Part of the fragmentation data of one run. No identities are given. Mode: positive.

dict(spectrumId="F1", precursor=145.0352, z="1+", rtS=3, mz=[62.929, 84.960, 97.008, 104.009, 118.968, 121.966, 122.019, 126.955], intensity=[3, 11, 6, 5, 4, 21, 100, 7])

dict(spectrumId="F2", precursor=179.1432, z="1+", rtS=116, mz=[56.965, 58.066, 84.938, 102.948, 116.002, 119.049, 132.959, 137.965, 155.975, 156.970, 174.985, 179.143], intensity=[2, 8, 3, 5, 3, 9, 3, 3, 22, 3, 4, 100])

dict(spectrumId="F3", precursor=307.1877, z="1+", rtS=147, mz=[56.028, 90.977, 118.980, 220.906, 242.873, 260.884, 304.747, 307.189], intensity=[4, 5, 4, 4, 5, 18, 4, 100])

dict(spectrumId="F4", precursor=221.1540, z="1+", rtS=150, mz=[57.070, 72.938, 90.948, 113.964, 115.943, 133.954, 138.959, 156.970, 157.972, 165.091, 174.980, 179.986, 221.154], intensity=[22, 8, 4, 18, 3, 2, 54, 100, 3, 4, 3, 9, 13])

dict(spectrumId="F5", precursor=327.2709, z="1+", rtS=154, mz=[77.006, 95.016, 97.101, 118.033, 263.891, 327.273], intensity=[27, 100, 4, 5, 6, 29])

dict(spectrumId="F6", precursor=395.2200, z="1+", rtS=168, mz=[94.098, 116.972, 116.985, 131.000, 140.108, 145.016, 157.016, 158.995, 167.036, 170.995, 171.032, 173.011, 174.990, 177.006, 181.053, 185.011, 187.027, 189.006, 191.021, 195.068, 203.021, 209.083, 243.089, 313.166, 331.177, 349.188, 371.264, 383.466], intensity=[7, 41, 15, 14, 8, 12, 9, 44, 13, 14, 8, 43, 65, 34, 13, 27, 7, 58, 13, 12, 11, 10, 10, 47, 100, 44, 7, 8])

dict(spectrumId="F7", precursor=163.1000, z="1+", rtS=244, mz=[64.009, 105.033, 113.964, 122.071, 146.120, 163.098], intensity=[4, 12, 24, 18, 5, 100])

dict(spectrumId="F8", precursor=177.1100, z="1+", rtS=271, mz=[98.990, 109.900, 135.091, 136.087], intensity=[12, 12, 19, 100])

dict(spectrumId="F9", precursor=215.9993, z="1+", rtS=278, mz=[55.054, 74.097, 87.977, 173.989], intensity=[4, 6, 100, 47])

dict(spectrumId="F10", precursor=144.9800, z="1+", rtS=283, mz=[62.929, 103.956, 121.966, 144.982], intensity=[18, 13, 100, 6])

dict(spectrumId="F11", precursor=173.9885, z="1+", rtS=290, mz=[104.038, 118.968, 132.081], intensity=[23, 53, 100])

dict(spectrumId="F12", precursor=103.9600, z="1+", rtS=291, mz=[60.081, 62.929], intensity=[2, 100])

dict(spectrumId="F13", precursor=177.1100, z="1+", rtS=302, mz=[95.061, 119.100, 135.092, 136.087, 177.114], intensity=[7, 6, 6, 33, 100])

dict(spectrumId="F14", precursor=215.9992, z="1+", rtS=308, mz=[87.977, 130.150, 173.988], intensity=[100, 5, 50])

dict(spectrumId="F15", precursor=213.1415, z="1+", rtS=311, mz=[83.967, 129.048, 145.043, 195.131, 213.141], intensity=[7, 11, 31, 10, 100])

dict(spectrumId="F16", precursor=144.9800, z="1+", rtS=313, mz=[62.929, 103.956, 121.966, 144.982], intensity=[19, 14, 100, 5])

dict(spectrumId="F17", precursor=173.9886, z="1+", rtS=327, mz=[118.066, 118.967, 123.145, 132.081], intensity=[31, 81, 22, 100])

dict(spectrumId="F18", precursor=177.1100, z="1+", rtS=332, mz=[135.092, 136.087, 167.869], intensity=[33, 100, 22])

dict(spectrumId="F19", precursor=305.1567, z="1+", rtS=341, mz=[52.068, 56.057, 61.988, 87.977, 152.965, 153.986, 244.906, 305.156], intensity=[3, 4, 3, 46, 16, 4, 4, 100])

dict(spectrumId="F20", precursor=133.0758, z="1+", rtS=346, mz=[62.929, 64.928, 89.002, 105.954, 110.060, 122.970, 123.964, 133.076], intensity=[9, 100, 2, 11, 7, 5, 87, 26])

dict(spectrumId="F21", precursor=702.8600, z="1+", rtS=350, mz=[90.977, 158.964, 184.073, 226.952, 362.926], intensity=[54, 64, 14, 100, 12])

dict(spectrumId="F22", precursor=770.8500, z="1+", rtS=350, mz=[75.033, 90.977, 158.964, 170.816, 226.952, 362.927, 695.789, 697.372], intensity=[3, 49, 69, 3, 100, 14, 4, 4])

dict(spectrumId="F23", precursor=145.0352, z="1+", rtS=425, mz=[55.935, 62.929, 84.960, 90.948, 97.008, 103.956, 104.009, 118.967, 121.966, 122.019, 126.955], intensity=[4, 12, 9, 3, 4, 12, 4, 8, 75, 100, 6])

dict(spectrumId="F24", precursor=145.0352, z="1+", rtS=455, mz=[62.929, 78.997, 84.960, 97.008, 104.009, 121.966, 122.019, 126.955, 145.035], intensity=[3, 4, 14, 7, 4, 19, 100, 4, 3])

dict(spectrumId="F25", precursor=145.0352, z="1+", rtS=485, mz=[84.960, 97.008, 104.009, 118.967, 121.966, 122.019, 145.035], intensity=[13, 4, 6, 3, 11, 100, 2])

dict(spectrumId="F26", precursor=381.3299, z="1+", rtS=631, mz=[74.016, 129.048, 131.028, 145.042, 193.922, 321.750, 363.321, 381.329], intensity=[3, 14, 4, 24, 4, 4, 6, 100])

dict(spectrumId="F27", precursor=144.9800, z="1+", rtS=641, mz=[62.929, 103.956, 121.966, 144.982], intensity=[19, 13, 100, 5])

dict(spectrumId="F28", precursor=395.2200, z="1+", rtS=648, mz=[67.895, 116.972, 116.985, 131.000, 140.107, 145.016, 157.016, 158.995, 167.038, 169.052, 170.995, 173.010, 174.990, 177.006, 181.054, 185.012, 187.026, 189.006, 199.027, 203.021, 209.084, 217.036, 227.059, 229.074, 313.168, 331.178, 349.187, 375.030], intensity=[5, 25, 9, 10, 6, 21, 8, 37, 7, 7, 31, 52, 66, 42, 7, 19, 14, 65, 8, 24, 9, 7, 6, 7, 53, 100, 51, 7])

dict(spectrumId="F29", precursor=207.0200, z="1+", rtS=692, mz=[115.964, 116.972, 133.975, 156.991, 165.991, 184.001], intensity=[100, 5, 20, 4, 6, 11])

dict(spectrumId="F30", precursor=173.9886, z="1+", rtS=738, mz=[59.050, 118.968, 132.080], intensity=[15, 100, 83])

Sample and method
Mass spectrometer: Q Exactive
Run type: blank
Title: ABX 3D Mouse Plates 22-28
Tags: 3DMouse
Accession: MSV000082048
